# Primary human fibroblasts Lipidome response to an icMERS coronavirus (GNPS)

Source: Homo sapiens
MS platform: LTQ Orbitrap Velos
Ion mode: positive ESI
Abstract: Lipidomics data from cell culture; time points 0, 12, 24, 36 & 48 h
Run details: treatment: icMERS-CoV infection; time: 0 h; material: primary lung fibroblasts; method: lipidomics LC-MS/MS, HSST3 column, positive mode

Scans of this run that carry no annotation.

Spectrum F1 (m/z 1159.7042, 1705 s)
[371.2428, 696]
[401.1780, 441]
[591.4688, 492]
[676.5999, 331]
[884.7609, 509]
[898.6458, 456]
[945.7046, 375]
[957.3435, 451]
[1047.8427, 489]
[1068.1483, 586]
[1072.7031, 425]
[1101.6749, 608]
[1116.1086, 497]
[1121.8918, 627]
[1123.8240, 377]
[1127.9342, 412]
[1141.8669, 999]
[1142.9388, 433]

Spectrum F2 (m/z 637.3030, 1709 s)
[525.3622, 21]
[581.3108, 999]
[581.9832, 56]
[619.5048, 47]
[622.5526, 30]
[628.9771, 28]

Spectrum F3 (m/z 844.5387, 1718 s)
[241.2075, 346]
[255.2097, 113]
[311.3466, 121]
[387.2846, 106]
[427.3759, 215]
[441.3454, 478]
[515.3025, 61]
[569.3959, 27]
[573.3859, 161]
[626.8979, 38]
[627.5133, 999]
[641.5134, 50]
[659.7277, 52]
[755.5790, 86]
[773.4528, 23]
[827.6964, 46]

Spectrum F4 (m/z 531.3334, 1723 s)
[377.3140, 182]
[391.2371, 153]
[401.2625, 85]
[418.4481, 118]
[419.3761, 144]
[443.3239, 94]
[446.4586, 400]
[457.4811, 77]
[470.6717, 70]
[471.4325, 172]
[473.4518, 149]
[475.3981, 256]
[487.4096, 67]
[495.4698, 107]
[499.5084, 204]
[513.4431, 999]
[514.3406, 220]
[522.7615, 153]

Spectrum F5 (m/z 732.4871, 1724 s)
[184.0362, 92]
[269.2506, 999]
[301.1351, 423]
[455.3923, 440]
[469.4078, 666]
[487.3165, 971]
[597.4768, 27]
[655.4972, 779]
[714.7366, 45]
[715.6147, 67]

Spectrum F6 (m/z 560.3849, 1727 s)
[323.3667, 73]
[324.2856, 74]
[425.4411, 75]
[441.4885, 82]
[473.4154, 312]
[498.4539, 102]
[500.4307, 176]
[501.4369, 163]
[502.5550, 216]
[515.4411, 87]
[525.4229, 215]
[528.4973, 111]
[535.4650, 89]
[541.5642, 440]
[542.4879, 999]
[543.5193, 908]
[551.6655, 663]
[552.5312, 81]

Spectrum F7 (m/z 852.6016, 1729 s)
[199.1357, 653]
[227.1458, 999]
[227.7844, 48]
[459.4083, 50]
[487.4454, 50]
[531.3553, 26]
[765.6055, 33]
[834.7982, 56]
[835.6566, 329]

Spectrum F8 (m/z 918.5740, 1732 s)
[269.2341, 634]
[287.1365, 96]
[301.1379, 284]
[455.3714, 550]
[469.4226, 292]
[487.2957, 675]
[615.3649, 119]
[641.4751, 322]
[655.4906, 999]
[656.4574, 24]
[673.4016, 908]
[674.3417, 28]
[769.6077, 25]
[783.5900, 105]
[831.7230, 29]
[841.5995, 639]
[900.8143, 32]
[901.6610, 31]

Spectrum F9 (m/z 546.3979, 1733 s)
[115.0601, 40]
[269.2547, 999]
[301.1530, 177]
[469.3752, 309]
[527.7026, 22]
[528.6688, 82]
[529.4510, 384]

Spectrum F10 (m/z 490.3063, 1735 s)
[319.2726, 82]
[351.4029, 69]
[403.2802, 61]
[416.2954, 65]
[417.3608, 73]
[427.3025, 91]
[430.4402, 49]
[431.5099, 79]
[432.4078, 75]
[434.3218, 106]
[454.6707, 72]
[455.4266, 165]
[458.4196, 261]
[471.6799, 108]
[472.4505, 999]
[473.4055, 655]
[481.3020, 66]
[481.9586, 52]

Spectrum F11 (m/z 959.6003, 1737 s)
[103.0386, 27]
[199.1320, 138]
[213.1477, 508]
[214.1512, 91]
[225.1475, 101]
[283.2623, 999]
[284.2655, 258]

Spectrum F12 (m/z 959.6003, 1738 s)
[213.1658, 168]
[283.2006, 999]
[284.1809, 225]
[415.4916, 102]
[691.2667, 62]
[792.9386, 75]
[874.6117, 92]
[895.9454, 76]
[896.8706, 66]
[901.7880, 98]
[903.5426, 60]
[909.7333, 273]
[910.7671, 100]
[923.5488, 63]
[927.7900, 132]
[941.0171, 90]
[941.7216, 244]
[942.8398, 148]

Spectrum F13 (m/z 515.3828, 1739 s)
[95.0851, 162]
[115.0002, 136]
[123.0413, 138]
[129.8452, 131]
[180.8945, 147]
[245.2231, 199]
[246.1028, 157]
[258.2792, 641]
[269.0833, 320]
[288.3289, 142]
[306.2360, 162]
[403.2012, 589]
[410.1347, 284]
[416.6699, 131]
[418.1335, 123]
[459.2341, 170]
[482.2011, 999]
[497.4524, 351]

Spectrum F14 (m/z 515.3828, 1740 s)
[255.2175, 52]
[258.2273, 75]
[269.1092, 84]
[315.0143, 61]
[385.2729, 76]
[427.3725, 51]
[455.2530, 174]
[456.3763, 83]
[457.4110, 230]
[459.3618, 357]
[471.6671, 49]
[473.2891, 124]
[479.3882, 97]
[482.3576, 127]
[483.4239, 80]
[497.4094, 999]
[498.3885, 473]
[506.3982, 59]

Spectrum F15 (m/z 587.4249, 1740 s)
[106.8773, 121]
[135.0800, 442]
[204.1012, 268]
[220.2560, 124]
[252.1542, 146]
[282.0336, 126]
[302.0947, 123]
[324.1458, 150]
[328.1776, 262]
[341.1741, 521]
[351.3354, 999]
[360.3257, 414]
[456.1589, 143]
[527.2172, 233]
[555.2488, 164]
[567.8963, 131]
[569.5078, 344]
[572.2467, 344]

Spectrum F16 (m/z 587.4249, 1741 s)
[351.3487, 121]
[420.2557, 74]
[455.1920, 20]
[467.3173, 20]
[475.3940, 28]
[476.4500, 50]
[511.5029, 31]
[515.7676, 33]
[527.4194, 41]
[528.4826, 21]
[529.4320, 29]
[551.7079, 24]
[552.4919, 26]
[555.4982, 41]
[559.4286, 20]
[568.5240, 25]
[569.4881, 308]
[570.3781, 999]

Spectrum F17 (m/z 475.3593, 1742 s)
[174.1034, 31]
[195.1373, 100]
[196.1408, 66]
[228.0461, 21]
[306.0958, 48]
[307.0982, 53]
[361.1552, 49]
[362.1580, 285]
[363.1606, 427]
[363.2466, 35]
[365.1769, 26]
[377.1773, 24]
[417.3699, 40]
[418.2200, 288]
[419.2235, 999]

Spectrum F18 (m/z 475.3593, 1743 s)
[417.3612, 35]
[418.3244, 228]
[419.2969, 402]
[419.9184, 22]
[456.6753, 22]
[457.5517, 117]
[458.3960, 999]
[459.0693, 44]

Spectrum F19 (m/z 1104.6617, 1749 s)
[269.2079, 503]
[287.1757, 171]
[297.3239, 48]
[301.1874, 118]
[427.2640, 89]
[455.3539, 553]
[469.3854, 212]
[473.3383, 165]
[487.2925, 368]
[641.4875, 372]
[655.5325, 826]
[673.4735, 868]
[801.5195, 160]
[827.6512, 303]
[841.5990, 999]
[859.5415, 894]
[969.6416, 180]
[1027.7310, 502]

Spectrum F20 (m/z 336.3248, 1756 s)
[97.0788, 226]
[111.0844, 161]
[152.0792, 131]
[166.0882, 132]
[178.1117, 150]
[180.1354, 214]
[192.1600, 240]
[194.1971, 206]
[206.1580, 251]
[208.1596, 143]
[210.1246, 105]
[220.1921, 250]
[222.1617, 156]
[234.2467, 204]
[248.2440, 160]
[262.2452, 118]
[318.2815, 999]
[319.2761, 244]

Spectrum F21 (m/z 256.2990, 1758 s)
[137.1813, 48]
[139.1296, 63]
[149.1656, 90]
[164.0294, 52]
[178.1523, 61]
[195.1708, 53]
[196.2125, 193]
[197.1014, 78]
[200.2219, 64]
[202.1168, 51]
[210.1737, 55]
[212.2211, 78]
[220.1967, 163]
[221.2026, 284]
[224.2319, 41]
[238.1871, 796]
[239.1611, 750]
[256.3025, 999]

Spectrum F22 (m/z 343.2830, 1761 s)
[101.0520, 98]
[118.9897, 315]
[149.1247, 33]
[213.2192, 27]
[217.2224, 32]
[230.2722, 36]
[231.1361, 572]
[243.1758, 69]
[259.2839, 30]
[269.3169, 35]
[285.2570, 79]
[287.2134, 48]
[297.1160, 44]
[300.3252, 29]
[307.2308, 39]
[311.3220, 51]
[325.3438, 999]
[326.2838, 95]

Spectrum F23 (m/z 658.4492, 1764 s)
[187.0895, 35]
[201.2442, 23]
[241.1739, 316]
[255.2368, 628]
[387.2552, 76]
[441.3266, 999]
[442.2703, 26]
[459.3384, 34]
[569.4141, 36]
[587.5226, 97]
[640.7781, 99]
[641.5145, 195]

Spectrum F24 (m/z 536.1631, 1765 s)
[147.0651, 48]
[149.0443, 573]
[167.0549, 145]
[221.0836, 129]
[223.0627, 111]
[225.0421, 51]
[239.0940, 68]
[281.0500, 659]
[299.0606, 999]
[326.9644, 76]
[341.0163, 94]
[344.9750, 256]
[355.0688, 26]
[359.0270, 144]
[415.0349, 386]

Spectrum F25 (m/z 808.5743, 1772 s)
[111.0438, 24]
[184.0728, 116]
[199.1685, 989]
[227.1998, 999]

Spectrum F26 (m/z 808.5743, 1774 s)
[184.0817, 40]
[199.0974, 683]
[227.1540, 999]
[459.3455, 43]
[487.3139, 43]
[503.4060, 23]
[623.5720, 24]
[749.6445, 58]
[790.5742, 67]
[791.6893, 409]

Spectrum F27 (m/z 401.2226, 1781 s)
[201.0546, 139]
[275.2474, 26]
[289.1356, 23]
[300.1993, 23]
[311.2766, 214]
[312.3496, 56]
[327.3059, 23]
[329.0994, 169]
[341.3750, 39]
[343.2523, 27]
[345.1682, 999]
[346.2504, 53]
[355.3209, 33]
[365.3459, 60]
[382.3771, 92]
[383.3293, 328]
[384.2242, 54]

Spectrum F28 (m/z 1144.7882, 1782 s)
[255.3183, 45]
[271.2523, 172]
[331.1896, 35]
[359.2346, 202]
[381.3398, 43]
[465.4856, 43]
[487.4167, 35]
[509.4568, 74]
[531.6055, 31]
[575.5609, 38]
[619.7371, 40]
[645.6768, 76]
[663.6705, 44]
[689.6718, 54]
[877.6947, 38]
[901.7782, 134]
[1126.7057, 92]
[1127.8895, 999]

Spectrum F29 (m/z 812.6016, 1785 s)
[120.9658, 51]
[171.1374, 39]
[184.0727, 60]
[199.1686, 999]
[207.9973, 331]
[227.1998, 994]
[255.2308, 36]
[605.5483, 88]
[627.5300, 42]

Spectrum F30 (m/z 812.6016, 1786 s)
[184.0211, 32]
[199.1071, 657]
[207.9293, 194]
[227.1223, 999]
[255.2441, 61]
[271.2218, 32]
[331.2526, 30]
[359.3521, 43]
[605.5896, 234]
[627.5774, 499]
[714.6317, 108]
[725.5349, 288]
[740.6295, 71]
[753.8627, 33]
[754.6412, 54]
[780.6257, 43]
[794.6077, 69]
[795.6366, 159]
